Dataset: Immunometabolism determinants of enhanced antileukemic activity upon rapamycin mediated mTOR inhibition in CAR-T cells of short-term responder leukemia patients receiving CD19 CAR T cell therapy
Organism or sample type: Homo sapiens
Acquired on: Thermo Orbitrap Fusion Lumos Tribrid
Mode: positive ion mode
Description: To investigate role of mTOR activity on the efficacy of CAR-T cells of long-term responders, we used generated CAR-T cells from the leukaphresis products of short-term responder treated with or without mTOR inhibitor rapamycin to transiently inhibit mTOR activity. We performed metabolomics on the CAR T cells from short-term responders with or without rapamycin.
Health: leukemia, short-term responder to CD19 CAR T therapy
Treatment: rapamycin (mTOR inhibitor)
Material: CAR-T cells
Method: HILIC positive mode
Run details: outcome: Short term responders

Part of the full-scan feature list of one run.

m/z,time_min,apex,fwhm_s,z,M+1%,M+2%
86.0600,3.94,8.4e5,2,-,-,-
99.0553,3.94,6.2e5,9,-,-,-
254.0242,3.94,1.6e5,25,-,-,-
733.5568,3.95,3.4e5,18,-,-,-
763.5662,3.95,1.6e5,44,-,-,-
140.0018,3.95,1.2e5,74,-,-,-
127.0865,3.96,8.5e5,5,-,-,-
139.1230,3.96,7.5e5,35,-,-,-
125.0709,3.96,4.2e5,166,-,-,-
121.9661,3.97,1.3e6,6,-,-,-
86.0600,3.98,1.2e6,2,-,-,-
81.0447,3.99,7.4e5,5,-,-,-
144.9900,3.99,2.8e5,4,-,-,-
231.1241,3.99,1.2e5,69,-,-,-
408.3685,3.99,1.2e5,16,-,-,-
138.0913,4.02,5.9e5,94,-,-,-
627.5346,4.02,2.9e5,51,-,-,-
139.9879,4.02,1.3e5,29,-,-,-
136.0617,4.03,1.3e6,6,-,-,-
100.0757,4.03,6.8e5,13,-,-,-
127.0865,4.04,8.8e5,6,1,8,-
113.0709,4.04,5.7e5,57,-,-,-
734.5685,4.05,6.9e5,16,1,44,-
130.1590,4.05,6.4e5,7,-,-,-
97.0648,4.05,3.9e5,242,-,-,-
97.0760,4.06,5.8e5,24,-,-,-
136.0617,4.07,1.3e6,8,-,-,-
139.1229,4.07,8.6e5,6,-,-,-
121.9661,4.08,1.4e6,4,-,-,-
736.5762,4.08,1.3e5,6,-,-,-
139.1230,4.11,7.8e5,7,-,-,-
762.5631,4.11,3.0e5,21,-,-,-
205.1699,4.11,1.2e5,17,-,-,-
130.1590,4.12,1.1e6,4,-,-,-
123.9643,4.12,9.4e5,26,-,-,-
105.9535,4.12,9.3e5,19,-,-,-
127.0865,4.12,8.9e5,4,-,-,-
266.9252,4.12,5.3e5,19,-,-,-
233.9150,4.12,4.9e5,5,-,-,-
268.9234,4.12,4.5e5,14,-,-,-
147.9774,4.12,2.5e5,5,-,-,-
187.9569,4.12,2.2e5,13,-,-,-
148.0604,4.13,1.3e5,25,-,-,-
184.1081,4.13,1.2e5,32,-,-,-
181.0286,4.14,1.3e5,17,-,-,-
720.5533,4.16,1.2e5,19,-,-,-
118.1356,4.17,1.2e5,22,-,-,-
130.1590,4.18,1.4e6,4,-,-,-
692.5583,4.18,1.2e5,17,-,-,-
647.4587,4.19,7.4e5,192,-,-,-
297.0826,4.19,1.5e5,14,-,-,-
101.0710,4.19,1.2e5,32,-,-,-
97.0760,4.20,6.8e5,10,-,-,-
91.0542,4.20,2.9e5,173,-,-,-
707.5411,4.20,1.9e5,13,-,-,-
293.2225,4.20,1.4e5,108,-,-,-
100.0757,4.21,6.2e5,5,-,-,-
119.0685,4.21,3.1e5,44,-,-,-
482.4050,4.21,2.2e5,190,-,-,-
452.3947,4.21,1.4e5,21,-,-,-
139.1229,4.22,7.2e5,6,1,15,-
115.0753,4.22,2.0e5,162,-,-,-
137.0790,4.23,6.0e5,42,-,-,-
113.0709,4.23,5.9e5,5,-,-,-
136.0617,4.24,1.0e6,4,-,-,-
102.1226,4.24,1.4e5,6,-,-,-
144.9870,4.26,4.4e5,31,-,-,-
144.9884,4.26,3.7e5,11,-,-,-
293.1750,4.26,1.5e5,37,-,-,-
127.0866,4.27,9.5e5,8,-,-,-
99.0553,4.27,8.9e5,24,-,-,-
706.5375,4.27,3.9e5,17,-,-,-
97.0760,4.28,6.6e5,4,-,-,-
149.0709,4.30,1.7e5,73,-,-,-
103.9553,4.31,1.1e6,3,-,-,-
113.0709,4.31,6.6e5,5,-,-,-
214.1437,4.31,1.3e5,52,-,-,-
148.0968,4.32,7.1e5,172,-,-,-
270.2428,4.33,1.3e5,71,-,-,-
84.0444,4.33,1.2e5,44,-,-,-
121.9661,4.34,1.1e6,6,-,-,-
254.0242,4.34,1.7e5,23,-,-,-
346.1316,4.34,1.6e5,85,-,-,-
649.4660,4.34,1.3e5,8,-,-,-
100.0757,4.35,7.0e5,10,-,-,-
168.1019,4.35,1.2e5,19,-,-,-
153.1386,4.36,1.6e5,29,-,-,-
103.9553,4.37,1.2e6,4,-,-,-
302.3057,4.37,1.2e5,42,-,-,-
354.3366,4.39,1.3e5,13,-,-,-
256.2636,4.39,1.2e5,23,-,-,-
166.0975,4.40,7.6e5,91,1,11,-
197.1285,4.41,2.0e5,16,-,-,-
218.2115,4.41,1.2e5,31,-,-,-
102.1354,4.42,1.3e5,9,-,-,-
373.0982,4.43,1.3e5,46,-,-,-
102.1235,4.44,2.5e5,12,-,-,-
121.9661,4.45,1.2e6,4,-,-,-
125.0961,4.45,1.2e5,21,-,-,-
81.0447,4.46,6.1e5,2,-,-,-
